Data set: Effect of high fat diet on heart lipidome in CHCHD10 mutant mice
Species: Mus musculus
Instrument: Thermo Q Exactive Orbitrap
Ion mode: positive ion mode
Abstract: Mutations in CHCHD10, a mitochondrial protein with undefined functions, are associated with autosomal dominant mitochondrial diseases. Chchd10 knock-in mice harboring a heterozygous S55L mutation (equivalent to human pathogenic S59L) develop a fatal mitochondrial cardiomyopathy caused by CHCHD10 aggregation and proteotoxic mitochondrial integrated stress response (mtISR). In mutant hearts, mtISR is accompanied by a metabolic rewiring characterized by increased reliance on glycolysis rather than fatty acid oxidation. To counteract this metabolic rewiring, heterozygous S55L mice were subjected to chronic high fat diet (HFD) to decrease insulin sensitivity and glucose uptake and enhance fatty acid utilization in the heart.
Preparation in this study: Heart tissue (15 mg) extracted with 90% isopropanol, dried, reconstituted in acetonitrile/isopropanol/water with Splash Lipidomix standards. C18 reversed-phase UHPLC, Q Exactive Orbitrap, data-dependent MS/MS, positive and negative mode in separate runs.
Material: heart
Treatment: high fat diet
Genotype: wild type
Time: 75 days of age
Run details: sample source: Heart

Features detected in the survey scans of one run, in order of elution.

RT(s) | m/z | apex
118 | 527.874 | 2.1e6
118 | 262.164 | 1.7e6
118 | 333.002 | 1.6e6
118 | 658.897 | 1.6e6
118 | 479.952 | 1.5e6
118 | 448.098 | 1.2e6
118 | 464.025 | 1.0e6
118 | 642.923 | 9.8e5
118 | 285.894 | 9.2e5
118 | 534.006 | 9.1e5
118 | 370.958 | 8.6e5
118 | 497.923 | 8.6e5
118 | 385.958 | 8.2e5
118 | 416.197 | 8.2e5
118 | 529.872 | 7.9e5
118 | 479.999 | 7.9e5
118 | 516.981 | 7.6e5
118 | 316.982 | 7.6e5
118 | 870.969 | 7.4e5
118 | 532.955 | 7.2e5
118 | 424.859 | 6.9e5
118 | 484.863 | 6.9e5
118 | 582.985 | 6.7e5
118 | 432.171 | 6.7e5
118 | 638.911 | 6.6e5
118 | 301.055 | 6.5e5
118 | 549.980 | 6.5e5
118 | 837.841 | 6.2e5
118 | 585.833 | 6.0e5
118 | 295.000 | 5.8e5
118 | 334.952 | 5.7e5
118 | 745.955 | 5.7e5
118 | 397.059 | 5.6e5
118 | 416.917 | 5.5e5
118 | 432.269 | 5.5e5
118 | 496.050 | 5.4e5
118 | 432.891 | 5.4e5
118 | 626.996 | 5.3e5
118 | 690.845 | 5.1e5
118 | 301.102 | 5.1e5
118 | 438.836 | 5.1e5
118 | 370.968 | 5.0e5
118 | 468.889 | 4.9e5
118 | 321.201 | 4.5e5
118 | 296.020 | 4.5e5
118 | 501.980 | 4.4e5
118 | 459.967 | 4.3e5
118 | 316.055 | 4.3e5
118 | 571.857 | 4.2e5
118 | 622.938 | 4.0e5
118 | 495.066 | 3.9e5
118 | 258.064 | 3.8e5
118 | 332.028 | 3.8e5
118 | 805.892 | 3.8e5
118 | 658.037 | 3.6e5
118 | 386.942 | 3.5e5
118 | 642.969 | 3.4e5
118 | 440.834 | 3.4e5
118 | 604.967 | 3.3e5
118 | 305.918 | 3.3e5
119 | 539.021 | 6.1e6
119 | 435.988 | 4.5e6
119 | 451.962 | 4.0e6
119 | 414.006 | 3.4e6
119 | 398.033 | 3.1e6
119 | 473.944 | 3.0e6
119 | 523.047 | 2.8e6
119 | 457.970 | 1.7e6
119 | 561.003 | 1.7e6
119 | 458.017 | 1.5e6
119 | 674.870 | 1.5e6
119 | 442.043 | 1.5e6
119 | 636.915 | 1.4e6
119 | 489.918 | 1.4e6
119 | 310.974 | 1.3e6
119 | 420.014 | 1.3e6
119 | 344.999 | 1.3e6
119 | 329.025 | 1.3e6
119 | 326.948 | 1.3e6
119 | 576.977 | 1.1e6
119 | 545.076 | 1.1e6
119 | 686.017 | 1.1e6
119 | 620.941 | 1.1e6
119 | 598.959 | 1.0e6
119 | 512.024 | 9.8e5
119 | 811.032 | 9.8e5
119 | 886.943 | 9.5e5
119 | 848.987 | 9.5e5
119 | 701.991 | 9.1e5
119 | 454.040 | 8.7e5
119 | 723.973 | 8.5e5
119 | 422.139 | 8.5e5
119 | 676.868 | 8.0e5
119 | 457.301 | 7.6e5
119 | 389.179 | 7.6e5
119 | 404.087 | 7.4e5
119 | 783.911 | 7.4e5
119 | 420.061 | 7.1e5
119 | 827.006 | 7.1e5
119 | 282.048 | 7.1e5
119 | 652.888 | 7.0e5
119 | 761.929 | 6.8e5
119 | 821.867 | 6.2e5
119 | 850.984 | 6.1e5
119 | 470.014 | 6.1e5
119 | 660.894 | 6.0e5
119 | 605.013 | 5.8e5
119 | 614.932 | 5.7e5
119 | 799.884 | 5.6e5
119 | 322.054 | 5.5e5
119 | 730.028 | 5.5e5
119 | 739.947 | 5.4e5
119 | 833.013 | 5.4e5
119 | 426.069 | 5.2e5
119 | 439.069 | 5.1e5
119 | 457.043 | 5.1e5
119 | 813.029 | 5.0e5
119 | 332.096 | 4.9e5
119 | 438.066 | 4.9e5
119 | 708.046 | 4.8e5
119 | 708.000 | 4.7e5
119 | 321.892 | 4.6e5
119 | 578.974 | 4.6e5
119 | 924.899 | 4.5e5
119 | 491.915 | 4.5e5
119 | 279.191 | 4.4e5
119 | 908.926 | 4.4e5
119 | 279.073 | 4.4e5
119 | 589.039 | 4.3e5
119 | 703.988 | 4.2e5
119 | 746.002 | 4.2e5
119 | 567.058 | 4.2e5
119 | 295.047 | 4.1e5
119 | 491.996 | 4.1e5
119 | 600.956 | 4.1e5
119 | 654.886 | 4.0e5
119 | 410.142 | 3.8e5
119 | 346.233 | 3.7e5
119 | 511.040 | 3.7e5
119 | 559.150 | 3.6e5
119 | 545.030 | 3.5e5
119 | 725.970 | 3.5e5
119 | 384.114 | 3.4e5
120 | 291.069 | 5.4e6
120 | 269.087 | 4.4e6
120 | 251.036 | 2.3e6
120 | 501.065 | 1.6e6
120 | 541.017 | 1.4e6
120 | 789.050 | 8.7e5
120 | 376.050 | 8.1e5
120 | 626.080 | 8.0e5
120 | 288.992 | 7.2e5
120 | 273.018 | 6.5e5
120 | 864.962 | 6.3e5
120 | 773.076 | 6.2e5
120 | 315.142 | 6.2e5
120 | 507.120 | 6.1e5
120 | 629.314 | 6.1e5
120 | 264.143 | 5.6e5
120 | 673.340 | 5.4e5
120 | 474.068 | 5.1e5
120 | 525.043 | 4.8e5
120 | 415.156 | 4.8e5
120 | 525.285 | 4.5e5
120 | 648.061 | 3.9e5
120 | 664.035 | 3.9e5
120 | 682.087 | 3.9e5
120 | 460.015 | 3.5e5
120 | 666.112 | 3.3e5
122 | 400.157 | 3.1e6
122 | 276.180 | 3.1e6
122 | 585.287 | 9.5e5
122 | 564.358 | 7.9e5
122 | 608.384 | 6.9e5
122 | 439.193 | 6.4e5
122 | 652.410 | 4.7e5
122 | 480.123 | 3.8e5
122 | 599.547 | 3.8e5
122 | 527.246 | 3.7e5
122 | 537.168 | 3.3e5
123 | 497.235 | 2.0e6
123 | 520.332 | 1.4e6
123 | 541.261 | 1.3e6
123 | 575.124 | 1.0e6
123 | 395.167 | 6.8e5
123 | 351.141 | 4.7e5
123 | 554.254 | 4.4e5
123 | 483.220 | 4.1e5
123 | 641.313 | 4.0e5
124 | 409.183 | 2.8e6
124 | 476.306 | 2.1e6
124 | 432.280 | 2.1e6
124 | 453.209 | 2.1e6
124 | 388.253 | 2.0e6
124 | 302.196 | 1.2e6
124 | 443.082 | 6.7e5
124 | 300.277 | 5.3e5
124 | 371.227 | 5.3e5
124 | 415.253 | 4.3e5
124 | 258.170 | 4.3e5
